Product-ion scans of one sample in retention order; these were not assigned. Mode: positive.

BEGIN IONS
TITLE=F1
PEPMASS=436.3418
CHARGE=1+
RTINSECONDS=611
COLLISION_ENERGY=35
391.0485 100
417.8798 6
418.6524 2
419.3220 2
301.1064 2
386.9432 2
312.9529 1
391.7766 1
399.7664 1
END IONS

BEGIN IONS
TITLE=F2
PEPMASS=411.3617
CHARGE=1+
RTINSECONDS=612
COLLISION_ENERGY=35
393.4423 100
271.1351 22
383.4188 20
211.2283 12
157.1697 11
149.1543 10
143.0290 10
163.1250 10
185.0763 10
375.2369 9
175.1963 9
189.1901 9
275.2111 9
213.1767 9
203.1213 8
173.0262 8
369.8111 7
171.2227 6
197.2325 5
217.1218 5
355.3230 5
396.1406 5
END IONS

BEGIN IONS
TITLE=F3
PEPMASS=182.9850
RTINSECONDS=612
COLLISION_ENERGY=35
141.8663 100
159.7988 2
165.0278 2
END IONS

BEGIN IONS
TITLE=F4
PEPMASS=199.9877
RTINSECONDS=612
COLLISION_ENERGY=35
158.9094 100
182.0098 10
172.1085 4
111.0094 4
183.1063 3
183.8441 3
107.0517 2
95.9953 2
144.1189 2
85.9023 2
129.9178 1
69.9353 1
163.0557 1
81.0738 1
115.8849 1
153.0092 1
108.9811 1
66.8951 1
120.9253 1
72.9703 1
END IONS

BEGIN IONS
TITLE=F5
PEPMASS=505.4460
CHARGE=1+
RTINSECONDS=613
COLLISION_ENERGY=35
313.1529 100
487.4453 75
460.1530 51
425.2014 20
496.9624 20
371.0092 17
464.3302 17
311.2303 16
END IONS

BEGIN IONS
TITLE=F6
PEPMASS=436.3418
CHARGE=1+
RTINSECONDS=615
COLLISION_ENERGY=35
390.9572 100
418.7832 4
394.6897 2
419.4639 2
213.0356 2
278.7141 2
422.4590 1
426.8966 1
329.3353 1
391.7301 1
416.0442 1
287.2104 1
END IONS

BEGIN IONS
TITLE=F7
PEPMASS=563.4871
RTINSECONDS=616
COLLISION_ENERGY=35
545.1823 100
554.3132 40
371.0782 32
527.0039 27
255.2723 25
505.4002 24
270.9915 22
312.7731 14
232.9070 14
END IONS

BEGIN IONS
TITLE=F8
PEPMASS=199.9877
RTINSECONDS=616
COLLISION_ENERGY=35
158.9003 100
182.0718 13
111.0251 4
82.9970 4
97.9464 2
172.0181 2
68.8995 2
92.9087 2
126.1612 2
171.1614 2
111.8582 2
86.0025 1
143.1132 1
95.0196 1
END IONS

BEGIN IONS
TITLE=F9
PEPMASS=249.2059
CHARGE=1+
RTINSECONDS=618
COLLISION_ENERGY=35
172.9972 100
114.9087 32
231.0975 31
116.9823 16
175.0462 15
100.9484 9
205.0968 8
207.8054 8
221.1733 7
207.1098 4
134.8973 3
193.1449 2
212.9862 2
108.0316 2
191.1926 1
234.9379 1
132.9452 1
223.0758 1
202.9394 1
END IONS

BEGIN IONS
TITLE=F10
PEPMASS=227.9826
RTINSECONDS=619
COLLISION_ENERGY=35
186.9058 100
210.1577 14
209.1759 7
211.0266 4
112.9605 2
94.9459 1
199.1352 1
155.0642 1
190.8811 1
145.0412 1
END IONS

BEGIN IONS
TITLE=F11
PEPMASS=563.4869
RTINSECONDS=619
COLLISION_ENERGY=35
313.2560 100
516.6723 37
518.1923 25
395.2971 21
535.4979 20
256.9145 19
301.3495 17
389.4324 17
546.7333 17
491.4807 16
290.9551 16
275.2716 13
END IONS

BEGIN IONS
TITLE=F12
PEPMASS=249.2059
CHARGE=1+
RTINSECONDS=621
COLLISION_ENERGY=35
172.9990 100
114.9580 29
231.0898 18
100.9796 8
116.9894 7
208.0602 7
174.8207 5
207.1996 4
203.0661 4
193.1469 3
95.0977 1
205.0926 1
192.1577 1
191.0942 1
END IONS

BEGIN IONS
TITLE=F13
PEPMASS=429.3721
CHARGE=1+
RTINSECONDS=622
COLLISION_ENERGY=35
410.8859 100
393.4074 100
382.9493 48
235.1593 39
275.2343 32
203.0769 31
331.3977 30
289.1863 30
268.8575 26
209.2460 23
313.1711 21
317.1782 21
256.8790 19
417.7024 19
341.1655 18
369.2613 18
175.0077 18
387.7547 17
278.9213 16
359.0755 15
405.4991 15
249.2771 14
END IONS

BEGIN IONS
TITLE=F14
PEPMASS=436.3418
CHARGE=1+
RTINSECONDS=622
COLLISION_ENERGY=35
392.1567 100
419.1570 23
390.8630 7
423.4404 5
395.1874 5
366.1682 4
324.3727 4
379.2975 4
296.2690 4
376.2304 4
410.0963 3
318.9309 3
END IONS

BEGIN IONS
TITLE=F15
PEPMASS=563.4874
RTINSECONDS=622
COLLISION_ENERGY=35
313.1509 100
233.0110 49
370.2176 33
253.1521 31
371.2122 29
291.2355 27
327.7245 25
546.4019 25
521.7783 20
535.2298 18
END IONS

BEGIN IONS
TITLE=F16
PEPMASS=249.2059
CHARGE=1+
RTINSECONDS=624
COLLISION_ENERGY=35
173.0319 100
114.9718 41
116.9092 18
231.0519 17
204.9862 11
100.8597 9
221.1467 5
188.9262 4
174.9981 4
207.8003 3
135.1449 2
203.1057 2
154.9709 2
176.9558 2
151.0186 2
206.9901 1
213.2406 1
166.1032 1
END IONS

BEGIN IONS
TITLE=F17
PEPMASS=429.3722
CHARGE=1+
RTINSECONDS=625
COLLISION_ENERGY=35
411.4868 100
393.4171 20
410.7921 15
173.1534 14
289.3175 10
252.9624 7
373.2823 7
327.1351 7
388.0576 6
171.0999 6
207.2605 4
303.3580 4
341.2642 4
342.4171 3
340.3719 3
384.8163 3
375.3188 3
231.1362 3
298.2112 3
229.0310 2
159.0586 2
143.0279 2
END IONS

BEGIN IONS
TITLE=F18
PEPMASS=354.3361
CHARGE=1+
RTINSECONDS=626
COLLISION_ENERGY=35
313.3369 100
331.0725 35
336.2568 9
308.2672 6
295.2930 5
281.2256 3
320.2622 3
337.6643 3
322.8712 2
END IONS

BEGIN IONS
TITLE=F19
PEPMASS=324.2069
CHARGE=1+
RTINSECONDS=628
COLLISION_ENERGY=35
268.1266 100
212.0984 3
279.0527 2
END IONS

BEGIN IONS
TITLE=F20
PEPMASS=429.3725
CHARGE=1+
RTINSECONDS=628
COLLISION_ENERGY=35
411.3500 100
235.2697 12
340.9274 8
412.2647 8
174.9514 8
387.9607 6
270.9174 6
289.1627 6
217.1116 6
383.4643 6
345.1563 5
261.2838 5
155.0613 4
145.1659 4
363.1437 3
317.3716 3
173.0521 3
331.3736 3
243.2879 3
189.0854 3
359.4448 3
165.8261 3
END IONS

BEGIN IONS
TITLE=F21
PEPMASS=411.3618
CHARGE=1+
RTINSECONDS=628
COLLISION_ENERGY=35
395.3235 100
301.2823 42
297.3221 6
327.2830 5
273.1639 4
189.1934 4
241.2882 3
283.2721 3
205.0029 3
259.3021 3
310.3825 3
245.1249 3
220.8925 2
239.0915 2
367.2329 2
171.0049 2
149.0294 2
375.2716 2
215.2354 2
255.2385 2
372.9054 2
233.0563 2
END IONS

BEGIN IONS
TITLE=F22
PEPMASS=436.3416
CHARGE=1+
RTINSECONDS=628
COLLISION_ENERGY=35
392.0813 100
283.1291 21
408.4287 17
409.6676 14
418.4275 13
391.1599 13
310.7931 11
320.2726 9
335.3480 7
170.1936 6
251.2083 6
200.9653 6
239.1718 6
257.1773 6
419.2973 6
268.2451 5
280.1778 5
350.7219 5
293.2806 5
301.2346 5
364.9015 4
361.3936 3
END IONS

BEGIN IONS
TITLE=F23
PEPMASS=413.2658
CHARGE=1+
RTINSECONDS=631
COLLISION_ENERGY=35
301.2406 100
394.9799 37
385.4051 10
170.9133 8
189.2211 7
269.0459 6
272.1950 5
122.9872 5
157.1416 5
159.1546 5
174.9944 4
191.0483 3
341.2257 3
291.1831 3
299.2248 3
355.4180 2
338.9380 2
273.0274 2
313.0906 2
311.2561 2
404.7234 2
134.0273 2
END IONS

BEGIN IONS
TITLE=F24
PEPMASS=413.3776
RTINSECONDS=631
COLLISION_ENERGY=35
395.4591 100
301.2125 75
189.0174 7
240.9647 5
177.1943 5
367.2918 5
371.6734 4
385.3368 4
283.3412 3
170.9811 3
201.0449 3
203.2525 3
173.0911 3
287.3178 3
273.1418 2
145.1804 2
258.9408 2
139.1568 2
159.1340 1
271.1590 1
231.2302 1
396.4073 1
END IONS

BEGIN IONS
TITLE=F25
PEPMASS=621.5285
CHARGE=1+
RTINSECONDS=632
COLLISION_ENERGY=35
579.7476 100
313.1481 59
269.2981 59
447.5120 55
563.2701 55
601.7653 55
373.7705 50
END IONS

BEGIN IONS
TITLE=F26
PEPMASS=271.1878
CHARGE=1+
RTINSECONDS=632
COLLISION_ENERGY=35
253.1486 100
225.1239 29
230.0135 15
147.0162 15
197.0074 14
213.0685 13
229.2710 12
227.0207 12
211.1250 10
171.0605 8
85.0287 7
151.1742 7
241.2025 7
243.0775 6
158.0905 5
82.8755 5
181.1749 5
192.0876 5
252.1278 5
184.9521 4
95.1053 4
209.0441 4
END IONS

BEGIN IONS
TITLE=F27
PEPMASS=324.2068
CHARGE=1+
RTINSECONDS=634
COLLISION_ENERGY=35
268.1263 100
212.1432 3
279.1279 1
END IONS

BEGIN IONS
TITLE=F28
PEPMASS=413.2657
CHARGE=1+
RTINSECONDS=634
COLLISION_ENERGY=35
301.1980 100
395.3245 86
189.0305 7
170.9811 6
367.0866 5
273.1751 5
255.1648 5
311.3586 5
241.2654 4
370.9690 4
162.8399 3
340.3982 3
219.1054 3
297.2065 3
214.0345 3
227.1391 2
371.8927 2
257.2685 2
231.2111 2
132.8938 2
160.0910 2
353.6821 2
END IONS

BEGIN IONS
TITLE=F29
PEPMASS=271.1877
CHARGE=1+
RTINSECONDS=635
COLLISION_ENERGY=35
253.0170 100
225.0020 39
211.1499 33
230.0817 25
243.1448 20
146.9298 17
229.0551 16
209.0944 13
241.2840 10
96.9150 7
215.0998 7
256.0082 6
160.1133 6
262.2474 6
227.1361 6
212.0734 5
163.1860 5
203.2307 5
END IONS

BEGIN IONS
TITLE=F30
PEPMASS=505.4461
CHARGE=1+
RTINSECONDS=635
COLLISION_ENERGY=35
313.2062 100
254.8788 80
459.5130 76
437.2299 55
406.9541 51
477.4263 47
482.3705 40
488.0267 34
443.8852 32
277.0908 23
235.2544 23
175.0526 23
192.9354 21
455.4308 17
END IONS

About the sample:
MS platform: LTQ-FT (Thermo Fisher Scientific)
Sample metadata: blank or medium control
Data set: LC-MS analysis of parsley
Repository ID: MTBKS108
